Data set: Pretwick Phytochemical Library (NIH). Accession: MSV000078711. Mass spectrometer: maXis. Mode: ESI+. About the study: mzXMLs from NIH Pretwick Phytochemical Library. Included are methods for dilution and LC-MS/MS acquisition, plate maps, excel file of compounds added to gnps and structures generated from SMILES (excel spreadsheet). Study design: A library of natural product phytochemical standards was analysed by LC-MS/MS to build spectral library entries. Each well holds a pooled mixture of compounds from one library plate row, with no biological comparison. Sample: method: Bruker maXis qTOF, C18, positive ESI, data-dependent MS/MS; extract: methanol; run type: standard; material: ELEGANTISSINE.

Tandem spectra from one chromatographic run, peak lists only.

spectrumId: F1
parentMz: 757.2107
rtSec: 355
mz: [116.1581,136.0705,160.1839,194.9288,225.9267,250.8835,253.2090,259.1147,271.1434,332.1843,348.9053,371.1536,372.1585,375.2017,378.2341,407.1735,410.1640,432.0700,435.2157,439.9453,440.9680,475.0593,480.8550,527.8591,532.8091,537.3992,538.3956,551.2923,603.1901,609.2174,630.1991,640.8560,685.3560,717.6196,733.3262,738.8015]
intensity: [51,51,35,57,48,39,61,44,52,40,24,100,45,43,34,54,37,37,23,43,43,51,46,32,26,48,39,39,32,63,37,44,32,26,41,43]

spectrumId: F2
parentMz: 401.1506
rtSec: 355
mz: [105.0696,133.0623,187.0980,230.9986,243.0084,245.1010,283.2678,284.1021,284.2599,286.1084,296.2901,354.7963,381.9241]
intensity: [86,72,58,93,79,100,100,74,100,58,79,95,65]

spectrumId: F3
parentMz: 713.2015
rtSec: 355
mz: [126.0672,128.9506,148.0013,156.0769,179.8812,212.1171,226.9030,243.1201,252.9874,271.1336,274.1471,302.8869,310.9095,322.2301,326.8589,331.1476,332.8993,335.9748,341.8555,362.8036,371.1494,391.1945,440.1958,463.0035,463.2691,490.9806,529.0211,530.9639,531.0235,536.8364,620.8312,633.0552,647.2706,701.4398,709.4431,710.9493]
intensity: [57,38,45,36,41,40,44,100,33,41,49,54,36,33,45,32,46,43,34,35,35,39,39,49,43,38,56,36,39,51,47,59,48,36,35,52]

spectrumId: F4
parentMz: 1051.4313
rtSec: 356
mz: [107.9682,129.0523,159.9950,226.9419,264.0693,293.2047,294.2689,332.9501,348.6711,367.2449,369.1506,372.1662,407.1769,447.9295,453.1721,468.8246,482.9171,489.0993,508.2990,534.1376,537.3997,538.3970,539.3704,539.4041,586.7960,613.0403,613.3607,622.9803,630.9138,710.7636,796.7345,810.1270,822.3521,823.2427,832.9849,835.9285]
intensity: [18,20,18,16,13,20,15,14,18,12,14,16,25,12,18,15,22,12,16,17,100,41,14,16,12,13,12,12,14,12,12,12,20,22,12,20]

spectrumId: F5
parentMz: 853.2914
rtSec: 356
mz: [158.9595,205.0492,243.0922,246.8833,254.9698,272.9193,367.8363,371.1747,389.1615,392.8649,443.8697,466.9475,472.0622,490.8086,508.1419,521.1768,525.1646,537.1732,537.4037,538.3639,538.3965,540.1572,547.0341,548.1611,565.0836,593.1288,596.0892,645.7171,668.2490,684.6892,695.4069,713.8019,728.1129,770.7871,828.9745,835.6581]
intensity: [39,57,34,49,48,43,55,36,36,56,25,58,57,36,45,35,44,75,100,48,36,43,31,34,53,25,43,35,52,35,30,34,35,43,40,40]

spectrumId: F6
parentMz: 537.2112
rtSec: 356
mz: [109.0751,154.8708,156.9534,263.0670,269.2100,297.0785,298.0673,298.9132,300.9779,308.0419,355.0250,365.8007,371.1587,371.1953,373.0766,375.3019,389.1850,394.8634,401.2405,407.1952,408.1752,438.1144,450.1985,519.3608,529.6850,531.0830,531.2390,535.3387]
intensity: [60,42,8,100,30,25,37,33,25,29,21,32,54,33,33,38,36,34,17,79,20,38,37,38,35,29,18,40]

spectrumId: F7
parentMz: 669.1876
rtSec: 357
mz: [112.0424,141.0558,186.0893,199.0995,214.1044,231.0499,245.0978,259.1147,260.1313,261.0308,264.9232,269.2002,320.1328,324.9116,326.9345,331.1802,371.1800,407.1986,412.4405,431.8300,456.9252,484.2607,520.9814,526.8763,537.3622,537.3945,538.4033,558.3241,567.3757,590.9785,619.8743,630.3189,636.4648,651.2261,657.2382,667.0969]
intensity: [51,53,63,100,76,61,66,71,53,68,57,46,39,59,43,49,47,38,47,39,39,53,42,45,49,53,49,45,49,53,43,55,43,54,59,41]

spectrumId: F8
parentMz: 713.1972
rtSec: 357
mz: [157.1254,227.0739,227.1788,239.8911,266.2433,299.9326,317.1662,319.2182,323.8720,371.1646,372.1699,378.0057,387.1342,392.2063,400.7104,405.0199,406.4440,407.2027,408.9073,439.1565,440.8354,501.3007,501.3498,507.1284,507.1956,537.2145,552.0308,621.0740,621.3965,640.7299,665.4016,675.3522,676.8530,696.8718]
intensity: [48,41,46,22,48,58,13,23,35,100,43,41,52,74,45,33,28,55,35,42,49,55,52,32,43,14,30,52,39,58,49,45,20,33]

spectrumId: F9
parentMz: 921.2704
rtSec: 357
mz: [112.1246,133.9960,135.0000,173.0890,173.1862,195.1038,214.0112,273.9625,321.9276,325.9240,329.1045,341.9284,407.1780,408.1889,433.9502,453.9604,503.2321,507.1687,511.9444,537.3960,538.3938,539.3623,544.9550,545.9611,565.9652,627.9714,635.1801,657.9637,677.9664,678.0278,690.8533,691.5963,705.1819,769.9970,788.5255,789.9833]
intensity: [23,21,20,20,19,23,20,23,34,30,20,20,100,36,24,21,22,24,21,72,33,21,22,24,40,20,27,25,49,30,24,20,22,23,26,44]

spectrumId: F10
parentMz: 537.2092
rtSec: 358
mz: [132.9842,139.0748,188.0629,236.9562,237.1125,250.9212,251.1325,265.0625,265.9576,281.0742,285.0724,305.1668,306.1272,350.1964,369.1964,369.2346,371.1685,424.0814,499.1151,505.4803,521.1539,529.3964,534.3766,534.9841,535.3478]
intensity: [81,70,83,94,62,55,49,100,72,49,62,59,43,81,64,89,70,79,42,64,59,34,57,66,49]

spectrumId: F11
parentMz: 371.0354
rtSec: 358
mz: [105.0696,156.0868,241.0172,243.0084,273.1922,283.2621,284.2665,285.2337,313.0855,324.3127,345.2049,368.4319]
intensity: [85,61,58,52,55,100,41,36,43,56,48,45]

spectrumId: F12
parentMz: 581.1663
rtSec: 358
mz: [111.0440,122.8610,141.0510,144.8631,170.0986,171.0526,172.0406,183.0932,186.0811,199.1051,215.0898,218.0157,259.1109,270.9730,292.1286,311.3448,315.1914,324.9888,331.1584,358.8679,366.8368,371.1523,384.8467,386.8954,394.0496,425.1313,451.8638,456.7975,469.2360,473.7543,478.2311,509.2779,517.1905,519.3563,532.0282,543.1493]
intensity: [77,56,66,60,89,56,61,68,63,56,73,77,71,50,63,52,50,53,100,69,48,84,71,56,69,60,71,65,65,53,50,61,60,50,53,69]

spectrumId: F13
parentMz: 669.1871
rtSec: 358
mz: [127.9940,139.0678,183.1040,199.0994,205.0406,220.8667,243.1263,260.9311,288.9229,303.1501,357.1281,357.2296,358.1443,370.8733,372.1661,374.7006,376.8496,380.2922,389.1850,395.8409,400.8817,451.1279,454.8301,471.2235,479.2937,512.0435,513.1565,537.4360,575.7357,583.7288,603.3121,623.2732,628.0225,644.3168,659.3062,664.8113]
intensity: [22,57,87,87,65,76,72,100,63,46,20,65,59,15,59,20,65,26,57,63,61,69,83,65,15,61,56,80,48,56,74,63,26,24,69,35]

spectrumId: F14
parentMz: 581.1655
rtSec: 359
mz: [127.0412,129.8540,142.0456,142.0622,155.0815,170.9408,171.0690,173.0131,200.1147,215.0900,227.9536,229.0788,230.1313,243.1308,244.9390,254.9158,288.1894,296.0779,331.1782,347.1656,350.1854,357.2524,360.8691,364.1280,371.1572,404.2483,405.1652,422.6770,431.1977,439.6866,471.7726,476.3965,482.5893,503.1163,543.1403,579.5292]
intensity: [42,72,55,42,60,43,49,49,47,50,32,38,35,56,39,40,39,38,100,35,48,45,35,48,34,37,59,46,30,42,39,40,42,33,32,33]

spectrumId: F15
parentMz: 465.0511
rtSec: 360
mz: [131.0702,134.1136,188.1066,193.9381,208.0383,241.9919,247.0117,254.9670,260.0062,272.9885,287.9529,288.0002,291.0175,301.1507,302.1428,325.0409,327.0210,357.1471,365.1449,367.1497,376.2782,379.1095,383.1505,384.0938,384.1539,391.1627,401.1732,402.1582,404.7727,406.1633,419.1678,420.1806,421.1725,436.4583,437.1737,441.1652]
intensity: [44,35,17,26,30,39,36,30,32,32,31,31,25,25,30,28,37,20,100,24,27,50,34,35,40,28,44,30,31,22,26,34,47,23,25,33]

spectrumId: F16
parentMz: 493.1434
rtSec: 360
mz: [109.1001,112.0467,155.0694,164.9929,171.0599,174.9664,191.0140,199.0912,205.0863,209.0788,220.1989,224.9676,231.2347,239.0381,243.1265,245.2694,285.8192,287.1430,305.0489,357.1668,358.1559,381.1857,383.1590,389.3031,401.1767,403.1760,405.1630,417.3705,419.1716,421.2135,423.2256,423.8072,424.0080,437.1825,437.3819,487.3625]
intensity: [73,63,66,55,62,47,63,75,47,48,52,73,53,51,62,45,55,51,66,59,47,66,55,51,58,53,56,53,100,45,44,53,52,62,74,53]

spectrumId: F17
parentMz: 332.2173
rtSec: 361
mz: [119.0873,121.0588,127.9469,187.0239,240.2632,266.0000,279.1425,313.2020,326.9923]
intensity: [37,38,50,100,62,34,4,37,21]

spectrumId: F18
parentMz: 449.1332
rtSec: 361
mz: [107.9618,127.0300,128.9484,145.0526,151.0410,175.0822,188.0630,220.0306,240.9776,243.0644,255.9736,257.2824,269.9978,275.0113,281.9962,287.1704,287.9969,337.1602,352.1377,359.2151,369.1355,383.1077,383.1559,384.1368,387.1541,401.1665,401.3046,401.7074,401.8391,405.1373,419.1655,422.1290,428.2108,433.3330,437.0823,447.3150]
intensity: [56,65,67,58,70,59,78,74,54,59,67,48,78,64,80,48,56,61,55,58,49,52,55,51,81,100,65,62,62,46,56,46,59,55,54,54]

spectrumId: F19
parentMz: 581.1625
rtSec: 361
mz: [156.9834,170.9617,192.9361,215.0871,226.0255,231.1318,256.0166,261.0986,265.1859,281.0878,284.0889,307.2219,337.2494,357.0306,357.1397,371.1526,373.1423,373.2346,375.1133,375.1673,406.2116,426.2116,435.2970,495.2591,524.0435,573.1364,573.5749,576.5101,578.7008]
intensity: [43,83,77,89,74,66,64,94,81,87,68,77,100,60,87,83,96,11,72,43,94,77,11,11,68,49,87,57,66]

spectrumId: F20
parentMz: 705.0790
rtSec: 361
mz: [158.9621,177.1106,197.9863,216.1275,253.1490,263.2964,286.1288,316.1146,316.1783,321.2343,341.2010,357.1404,358.1560,359.1510,369.8203,371.1641,372.1784,373.1577,381.2867,383.1583,389.1657,405.1527,439.1277,445.1456,469.0705,488.8004,550.1950,590.0842,618.1268,653.5651,658.8265,661.4703,665.0942,679.0145,692.4084,703.2986]
intensity: [27,35,32,30,38,41,33,33,23,28,34,60,30,23,36,100,29,24,26,23,23,27,29,29,39,27,27,32,31,31,36,33,26,23,33,28]

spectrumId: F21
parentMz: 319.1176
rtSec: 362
mz: [95.0496,107.0855,109.0688,109.1009,111.0167,117.0708,120.0891,121.1001,129.0671,131.0852,133.0615,133.1005,135.1220,139.1147,142.0776,143.0868,145.0997,147.0840,147.1206,149.0964,157.0988,159.1171,161.1311,163.1449,165.0950,167.0890,167.1425,168.1487,173.1324,187.1103,191.1752,201.1622,213.0369,213.1257,215.1756,229.1572]
intensity: [37,60,23,100,23,30,30,40,31,37,29,44,45,22,27,34,66,30,39,25,29,36,32,37,30,25,31,25,45,23,23,69,25,44,45,26]

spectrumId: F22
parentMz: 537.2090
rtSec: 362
mz: [157.0805,181.0602,188.0628,205.0576,214.1131,217.0822,229.9138,231.0227,231.9432,241.0453,253.0759,277.1440,309.0347,321.8015,349.8128,371.1608,387.1263,405.2330,410.2848,433.2000,447.7524,494.1785,533.4982]
intensity: [68,70,52,79,52,34,21,54,32,86,57,52,84,71,57,61,63,64,41,55,25,100,63]

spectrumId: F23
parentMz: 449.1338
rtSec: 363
mz: [128.9505,130.9903,159.1653,165.0823,181.0656,198.9001,203.0136,205.1232,215.0460,277.0148,282.9732,297.0064,316.0330,337.1614,338.1854,349.1729,365.1386,367.3287,368.3211,373.6842,376.0849,380.0826,383.1619,401.1727,402.1699,405.2170,419.1773,427.2184,447.2598,447.3061]
intensity: [82,52,52,75,32,48,62,93,46,62,55,66,25,68,100,89,68,29,80,71,55,84,68,61,55,66,79,68,57,75]

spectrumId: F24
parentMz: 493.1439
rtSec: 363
mz: [127.0366,142.0669,176.0552,188.0983,195.0121,207.1377,217.1086,231.9129,233.0782,251.0568,261.0854,276.9022,331.1982,335.7887,338.2121,338.6907,340.7119,341.0757,341.2007,357.1469,361.1865,365.1310,365.3212,366.1586,371.1761,383.1775,393.1567,403.1683,405.1208,405.1569,419.1610,421.2254,422.1408,441.2401,448.1484,490.3361]
intensity: [65,83,44,86,60,62,79,100,62,67,52,57,67,62,65,73,70,56,54,48,52,49,67,57,62,62,56,56,49,57,51,54,67,56,57,64]

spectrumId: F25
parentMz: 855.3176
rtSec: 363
mz: [128.9573,135.0069,194.2291,318.0458,357.1424,371.1595,373.1573,375.1707,391.0168,403.9560,409.1286,415.1205,427.2267,430.2887,437.3981,453.2144,464.0060,497.5378,502.8169,504.1030,529.2590,537.3252,537.3942,537.4993,537.7497,538.3953,538.5762,539.3967,540.4047,541.0500,541.3881,541.9022,542.6762,616.1090,851.5507,853.5393]
intensity: [4,3,3,3,3,6,3,4,5,4,4,3,4,3,3,3,3,4,3,3,4,5,100,5,7,32,3,18,12,3,4,4,5,3,3,3]

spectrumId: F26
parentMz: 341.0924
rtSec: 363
mz: [132.0791,181.0227,198.1793,240.2364,295.1707]
intensity: [86,72,84,70,100]

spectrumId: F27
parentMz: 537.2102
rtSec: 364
mz: [158.9626,165.0618,172.0979,199.0910,202.0732,209.0181,221.0678,222.1462,223.0727,267.0166,283.8538,286.2126,293.1568,341.2079,341.2337,342.2160,374.2191,393.2000,438.1768,497.9818,524.6946,525.2373,534.3351,535.3155,535.3892]
intensity: [100,65,72,45,69,22,76,71,69,91,57,9,53,64,67,38,43,57,88,45,91,65,74,53,48]

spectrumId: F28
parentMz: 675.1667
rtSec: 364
mz: [142.9459,210.9967,236.0715,288.2094,298.8098,301.7517,329.9534,341.2084,342.2123,349.1691,353.2234,353.2682,355.1561,356.1695,357.1419,357.1781,357.7263,358.1486,358.1758,359.1468,359.1921,360.3208,370.1147,371.1551,372.1506,433.0633,443.4712,443.6934,446.1660,487.1115,537.4127,539.4170,565.0833,588.3347,606.4153,657.9320]
intensity: [16,7,21,30,17,16,6,17,5,28,18,25,11,18,100,85,7,28,17,12,14,47,14,24,6,10,18,10,11,14,13,15,15,5,13,7]

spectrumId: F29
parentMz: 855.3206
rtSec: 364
mz: [107.9699,159.1878,226.9388,249.7497,263.0669,296.9069,308.8038,357.1531,362.0645,363.8922,371.1708,421.2457,429.6860,451.0517,466.2938,467.1838,493.1039,524.7722,536.1585,537.3917,538.3949,538.5298,538.5862,539.3953,540.3942,541.1148,543.1027,553.1113,589.0493,692.3029,734.9382,747.0032,751.3503,851.5577,852.5187,853.5848]
intensity: [3,3,4,3,4,4,3,5,3,3,4,4,3,3,3,4,4,3,4,100,41,3,3,14,6,3,3,7,4,4,4,3,4,4,3,4]

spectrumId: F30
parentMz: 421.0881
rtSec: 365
mz: [135.0855,146.8629,146.9112,146.9826,148.9931,152.8464,174.9846,203.0419,206.0849,209.0440,213.2489,221.0491,228.2088,230.8804,236.0562,247.0771,255.1730,257.8138,277.0180,278.2218,291.0953,306.8971,317.6909,319.7268,321.1424,322.1454,323.1380,326.2509,335.8287,341.2079,362.2652,383.1656,403.1682,403.8358,419.1201]
intensity: [22,21,18,94,34,16,34,24,20,27,8,32,27,22,25,29,23,3,21,24,17,26,10,14,100,19,28,11,17,18,19,20,19,9,18]

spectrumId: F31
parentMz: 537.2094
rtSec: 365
mz: [156.9408,188.0191,222.1788,231.2590,240.2764,304.0308,328.8083,333.0661,362.4319,365.1271,369.2162,370.1988,371.1683,388.8001,401.1247,401.2044,409.4103,419.1791,420.1720,440.3165,445.1408,457.7847,479.5026,490.3763,496.8276,518.9161]
intensity: [89,66,11,82,93,82,64,11,77,91,91,50,91,50,55,86,39,75,70,75,66,61,98,100,11,84]

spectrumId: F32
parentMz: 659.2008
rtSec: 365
mz: [169.0903,258.9191,294.9280,323.1416,334.0912,337.0882,341.2084,342.2122,342.3890,344.9792,359.2373,371.1562,385.1824,393.8554,400.7740,421.2296,471.2146,481.1209,507.3029,566.2571,569.0833,622.3739,626.3723]
intensity: [39,21,20,23,23,35,100,62,8,26,45,26,8,21,4,27,20,26,23,16,29,29,39]

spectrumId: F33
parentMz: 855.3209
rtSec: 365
mz: [135.0069,237.8761,247.9444,250.2690,251.0630,318.8875,336.8726,337.1101,343.1296,367.4506,369.1962,370.2180,371.1512,374.7004,376.8649,395.9713,421.2211,426.2103,439.1271,445.0736,484.8431,498.1238,528.9017,529.8267,533.9578,537.3864,537.9756,538.4019,539.3909,540.4158,604.0600,653.7830,719.3209,773.2861,852.5609,853.5591]
intensity: [22,18,13,14,16,13,15,20,17,12,15,16,15,13,15,11,15,13,12,17,20,13,13,12,18,100,11,82,14,13,15,21,13,11,11,16]

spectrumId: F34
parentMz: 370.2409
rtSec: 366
mz: [97.9935,100.1126,101.1182,105.0370,108.0465,118.0751,132.0906,136.1448,137.1312,138.9552,142.0887,142.1592,143.1616,171.0084,186.0323,191.0056,199.0742,202.1783,203.0278,203.1753,204.1780,222.9807,228.0256,249.0081,258.0266,280.0109,314.2982,324.3344,325.3387,325.3745,327.1685,327.1995,329.1984]
intensity: [5,41,12,7,4,6,5,6,6,4,6,100,7,3,6,6,5,17,4,5,6,4,5,5,5,6,4,4,5,4,5,4,5]

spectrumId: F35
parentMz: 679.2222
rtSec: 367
mz: [117.0027,179.0253,223.9000,242.0197,277.8271,294.9213,296.0983,318.7668,329.9174,330.2030,357.1469,365.1394,366.1282,366.2691,371.1603,372.1738,384.8585,387.1343,421.1029,422.4600,447.7778,503.7949,527.2145,532.3773,539.0383,541.1011,577.3701,599.4370,603.4442,610.6722,643.8572,676.3146,677.4266]
intensity: [7,56,66,51,41,53,46,60,40,57,56,54,51,60,100,59,69,41,79,66,53,60,47,34,28,32,44,19,34,34,76,66,54]

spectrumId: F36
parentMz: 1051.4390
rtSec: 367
mz: [129.0523,236.1573,287.9731,306.0193,341.2228,364.4089,371.1660,372.1623,373.1497,373.9306,450.2787,507.1553,513.5173,525.1190,535.4907,536.4767,537.3918,537.4453,538.3965,539.3248,539.3975,539.4542,545.1271,548.1099,576.1274,599.1495,705.3088,707.3135,719.2626,785.2539,799.2925,823.9280,840.2786,846.9727,867.1382,889.2909]
intensity: [12,9,14,11,18,12,18,10,12,10,10,9,10,11,13,9,100,14,33,13,31,12,12,12,11,9,12,9,11,12,12,9,10,12,14,14]

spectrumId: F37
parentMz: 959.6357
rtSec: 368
mz: [101.9837,162.9365,244.9923,265.9548,317.0959,355.1531,369.1397,371.1632,372.1706,375.1522,409.0529,426.8039,429.1096,456.1690,469.1658,537.3931,538.4156,549.1177,565.1271,577.1225,620.8867,648.3051,706.3411,712.8994,720.3051,721.3524,745.4335,764.2710,768.8888,774.6168,782.0461,786.3209,808.4410,915.4604,956.5283,957.5442]
intensity: [29,36,37,47,41,38,39,100,28,43,40,26,35,41,39,40,35,26,42,48,44,26,32,34,37,36,46,31,31,38,27,42,36,36,32,41]

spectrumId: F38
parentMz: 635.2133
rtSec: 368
mz: [155.0371,161.0215,185.0512,190.9125,202.0651,224.1744,271.1308,296.8904,306.9920,312.3154,317.0569,331.2206,357.1460,359.1288,360.9452,363.2441,367.1959,371.1541,375.1754,394.3265,399.9466,419.1822,461.9300,467.9294,470.0586,480.1795,483.1629,501.1368,501.7964,532.4838,537.3724,541.8338,623.5527,628.0685,628.4477,633.4369]
intensity: [87,83,19,74,43,100,64,40,58,66,51,79,72,40,64,34,28,94,36,26,53,55,74,49,17,74,70,58,28,79,72,26,87,58,45,51]

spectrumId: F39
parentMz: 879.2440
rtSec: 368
mz: [97.9858,107.9681,158.9597,220.9292,226.9603,234.9908,268.1306,276.0457,287.0927,294.9287,336.0045,345.1538,358.1601,365.1375,366.1438,371.1604,403.1931,409.0127,439.8875,459.1409,507.1338,508.1338,537.3912,540.4062,565.1318,571.1709,600.6617,637.7219,639.1350,640.0864,710.9771,735.3391,796.7189,816.3488,830.2600,853.7065]
intensity: [15,15,20,22,18,17,20,18,15,15,17,16,15,100,53,17,18,17,15,22,15,20,27,17,16,16,15,24,14,17,14,22,17,20,15,15]

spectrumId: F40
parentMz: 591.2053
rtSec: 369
mz: [128.9508,129.9880,149.0615,189.0388,250.1405,263.0933,339.2447,366.2164,371.1456,371.1722,373.1465,384.1528,388.3302,390.0421,408.2523,472.7637,505.1278,512.7653,525.8407,527.1331,537.4185,537.5431,551.0829,574.5530,589.0313]
intensity: [54,65,100,75,79,88,79,17,63,67,71,31,10,38,63,21,60,54,52,58,69,60,52,58,19]
